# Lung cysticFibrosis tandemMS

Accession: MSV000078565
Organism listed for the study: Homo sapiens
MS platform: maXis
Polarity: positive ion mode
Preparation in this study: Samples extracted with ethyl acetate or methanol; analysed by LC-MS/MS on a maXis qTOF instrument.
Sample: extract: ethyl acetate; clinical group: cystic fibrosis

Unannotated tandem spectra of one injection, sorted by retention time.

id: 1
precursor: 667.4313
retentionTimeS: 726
mz: [226.955,149.958,392.387,663.429,362.924,620.954,664.937,158.964,169.102,441.287,663.798,172.182,315.269,281.067]
h: [999,938,926,914,816,780,756,731,719,719,694,682,682,670]

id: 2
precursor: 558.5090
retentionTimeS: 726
mz: [556.321,555.303,352.899,458.307,160.975,556.414,371.230,556.796,431.158,423.945,496.660,372.215,455.199,420.911]
h: [999,940,813,784,676,617,588,578,559,509,509,500,500,490]

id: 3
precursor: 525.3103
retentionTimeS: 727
mz: [523.275,355.249,365.753,482.258,523.594,419.357,455.313,265.963,319.007,287.146,483.338,289.951,292.232,522.307]
h: [999,612,591,581,581,571,571,561,530,520,520,500,500,489]

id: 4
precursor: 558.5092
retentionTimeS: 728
mz: [556.445,129.987,216.924,293.189,515.317,294.940,159.118,218.916,391.118,349.185,226.950,235.248,307.081,363.166]
h: [999,869,779,739,670,609,579,570,570,560,539,539,539,539]

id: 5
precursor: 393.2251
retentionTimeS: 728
mz: [327.228,226.946,374.090,183.065,241.220,390.181,231.074,269.067,391.193,158.975,390.253,258.975,354.255,129.983]
h: [999,964,929,912,824,806,789,736,736,719,701,684,649,631]

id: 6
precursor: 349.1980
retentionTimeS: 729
mz: [347.125,167.976,202.064,313.115,339.399,222.132,251.210,257.039,340.184,153.990,283.042,309.118,347.195,281.728]
h: [999,803,608,586,586,565,543,532,489,478,467,445,445,423]

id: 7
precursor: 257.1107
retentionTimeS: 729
mz: [168.090,189.010,133.090,139.969,240.156,255.125,148.093,189.081,240.091,190.062,148.934]
h: [999,980,960,901,862,862,823,803,784,745,686]

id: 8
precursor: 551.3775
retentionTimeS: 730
mz: [481.262,265.964,549.386,173.081,531.387,142.938,167.086,309.209,549.322,365.115,485.353,127.040,298.989,199.095]
h: [999,454,392,386,380,375,375,335,329,324,324,307,307,289]

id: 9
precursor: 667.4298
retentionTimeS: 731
mz: [665.448,430.915,663.433,641.336,217.117,257.936,158.962,422.931,500.054,616.832,343.016,369.182,362.930,459.895]
h: [999,940,803,598,588,568,559,559,539,539,509,509,500,490]

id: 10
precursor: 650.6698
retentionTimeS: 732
mz: [264.268,630.617,633.631,282.278,632.630,265.275,631.624,252.266,283.281,613.615,633.699,226.952,299.057,158.962]
h: [999,700,304,236,236,223,222,168,138,123,110,100,99,95]

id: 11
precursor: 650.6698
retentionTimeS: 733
mz: [264.266,630.618,633.630,632.626,265.273,282.280,631.619,252.266,648.417,226.949,634.650,648.619,613.607,647.362]
h: [999,473,425,339,287,223,199,156,142,141,133,106,103,93]

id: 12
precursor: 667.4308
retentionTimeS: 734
mz: [158.965,226.950,362.930,244.914,579.235,642.759,207.172,430.915,632.386,637.896,388.349,408.951,664.445,414.202]
h: [999,743,607,528,512,496,456,456,456,456,448,424,416,408]

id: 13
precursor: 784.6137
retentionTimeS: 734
mz: [184.074,226.950,645.589,781.511,514.871,173.023,469.925,515.038,158.962,782.573,713.436,589.334,601.507,185.067]
h: [999,258,152,152,127,123,113,111,103,103,101,100,100,98]

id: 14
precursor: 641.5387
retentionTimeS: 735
mz: [639.406,275.032,639.682,337.271,638.762,135.118,406.156,183.016,379.221,620.506,279.188,372.833,375.211,266.277]
h: [999,110,83,81,80,77,75,69,69,66,63,63,63,62]

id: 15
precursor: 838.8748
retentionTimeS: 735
mz: [226.948,566.883,771.491,430.910,216.922,704.881,702.861,498.906,227.954,228.958,634.871,362.930,772.489,770.857]
h: [999,343,313,286,261,242,206,194,185,169,169,165,146,142]

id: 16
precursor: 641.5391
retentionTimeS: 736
mz: [639.406,311.286,622.938,507.308,507.891,606.121,208.133,491.283,361.273,362.932,603.655,566.883,555.206,571.327]
h: [999,62,58,54,53,53,52,52,51,51,51,50,48,47]

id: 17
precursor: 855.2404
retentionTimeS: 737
mz: [226.951,371.099,584.503,853.689,852.554,442.307,784.586,271.983,839.026,216.926,355.064,373.106,250.778,96.874]
h: [999,686,552,506,453,446,433,413,399,393,393,393,386,379]

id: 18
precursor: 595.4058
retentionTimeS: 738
mz: [525.289,280.261,226.952,593.498,526.291,174.090,324.989,437.230,592.381,294.273,211.076,345.015,355.083,510.296]
h: [999,779,686,678,584,568,533,533,525,508,491,474,474,474]

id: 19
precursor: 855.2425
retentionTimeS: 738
mz: [373.097,584.486,784.793,851.591,853.255,362.940,853.710,226.954,242.922,744.548,158.963,853.620,236.975,585.504]
h: [999,948,910,910,910,833,820,807,781,781,756,743,730,730]

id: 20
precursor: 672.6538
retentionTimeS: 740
mz: [670.612,669.555,401.933,469.925,669.414,566.896,226.961,586.571,232.097,302.209,250.173,280.263,578.456,594.237]
h: [999,295,138,136,115,113,111,103,99,98,94,94,94,91]

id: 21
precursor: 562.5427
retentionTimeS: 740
mz: [264.268,544.506,545.510,282.279,526.492,265.271,252.265,266.272,430.914,362.929,194.162,95.086,544.160,283.283]
h: [999,450,361,204,146,122,89,70,60,58,57,51,49,48]

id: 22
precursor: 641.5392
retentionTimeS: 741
mz: [639.402,467.573,226.947,638.878,165.019,556.007,536.110,558.275,337.271,354.364,129.987,145.103,547.246,491.467]
h: [999,304,285,267,262,262,249,249,239,239,230,212,212,207]

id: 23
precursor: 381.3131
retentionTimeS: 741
mz: [256.225,367.738,378.126,367.337]
h: [999,835,737,573]

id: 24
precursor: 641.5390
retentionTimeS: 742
mz: [639.408,265.275,639.476,337.274,253.184,265.967,346.424,401.937,127.994,362.336,577.498,619.621,354.330,432.317]
h: [999,220,173,166,138,135,135,133,129,129,129,122,120,120]

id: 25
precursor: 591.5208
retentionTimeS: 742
mz: [264.268,589.477,576.576,577.567,558.566,589.385,225.044,299.060,570.559,316.984,254.248,184.975,236.236,252.263]
h: [999,807,748,327,309,309,273,260,255,242,237,229,229,215]

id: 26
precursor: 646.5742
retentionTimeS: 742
mz: [644.592,630.615,632.636,264.265,643.580,252.265,643.522,642.516,642.572,226.949,282.274,631.634,165.090,281.156]
h: [999,674,474,453,411,255,253,198,175,173,171,145,129,116]

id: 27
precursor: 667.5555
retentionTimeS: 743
mz: [383.244,342.304,601.510,341.303,97.103,665.511,184.892,494.374,220.149,543.246,634.872,286.698,327.227,665.572]
h: [999,980,841,831,654,625,588,588,579,560,532,514,504,504]

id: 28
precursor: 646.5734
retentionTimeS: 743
mz: [644.595,264.269,643.586,632.628,643.517,252.265,630.617,612.608,631.618,260.145,282.277,480.198,338.421,349.735]
h: [999,720,265,249,200,145,142,123,115,110,108,103,102,98]

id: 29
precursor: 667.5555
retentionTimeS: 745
mz: [664.451,341.301,226.951,369.246,362.921,430.914,584.679,553.332,665.440,165.090,108.077,665.495,422.884,146.911]
h: [999,908,863,828,738,715,715,692,692,670,647,647,635,602]

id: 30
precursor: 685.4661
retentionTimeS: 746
mz: [683.432,429.086,341.012,299.061,158.962,355.062,285.008,430.081,266.999,371.168,342.023,503.336,445.118,616.557]
h: [999,354,163,113,106,106,94,94,87,85,81,77,76,75]

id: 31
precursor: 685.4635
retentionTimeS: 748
mz: [683.431,207.032,357.066,683.498,139.080,430.914,681.409,577.351,208.038,122.101,616.493,683.360,137.100,221.083]
h: [999,86,83,77,74,67,66,63,61,60,60,59,58,54]

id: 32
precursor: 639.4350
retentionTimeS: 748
mz: [569.311,226.953,247.205,523.840,285.026,432.927,472.745,275.035,577.590,636.566,261.121,253.263,444.933,637.395]
h: [999,675,549,540,531,531,531,504,504,504,495,486,486,486]

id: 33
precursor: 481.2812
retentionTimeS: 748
mz: [441.294,479.450,232.122,149.097,226.946,479.204,130.073,207.983,208.986,397.177,199.164,465.334,209.037,381.320]
h: [999,427,358,346,346,346,339,327,327,321,314,314,308,308]

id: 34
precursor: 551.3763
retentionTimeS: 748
mz: [481.264,549.457,549.344,549.485,109.103,259.119,285.137,470.222,298.352,362.929,508.773,142.059,465.266,475.418]
h: [999,418,381,309,293,284,272,268,263,259,255,247,238,234]

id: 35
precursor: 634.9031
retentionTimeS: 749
mz: [226.952,362.926,430.914,158.964,498.908,569.310,431.921,294.940,264.266,413.741,632.472,566.879,617.482,199.822]
h: [999,598,586,333,312,280,276,219,208,187,187,182,160,139]

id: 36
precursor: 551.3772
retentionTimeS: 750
mz: [481.252,504.472,352.265,549.188,331.180,312.301,380.043,549.353,530.023,298.359,243.124,350.002,548.367,549.248]
h: [999,794,570,560,532,523,495,495,486,476,467,467,458,458]

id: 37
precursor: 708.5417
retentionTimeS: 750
mz: [495.265,663.454,551.328,496.266,439.204,607.384,664.461,552.331,553.336,497.269,639.399,706.463,665.450,706.147]
h: [999,753,640,602,445,433,419,313,301,260,214,212,207,190]
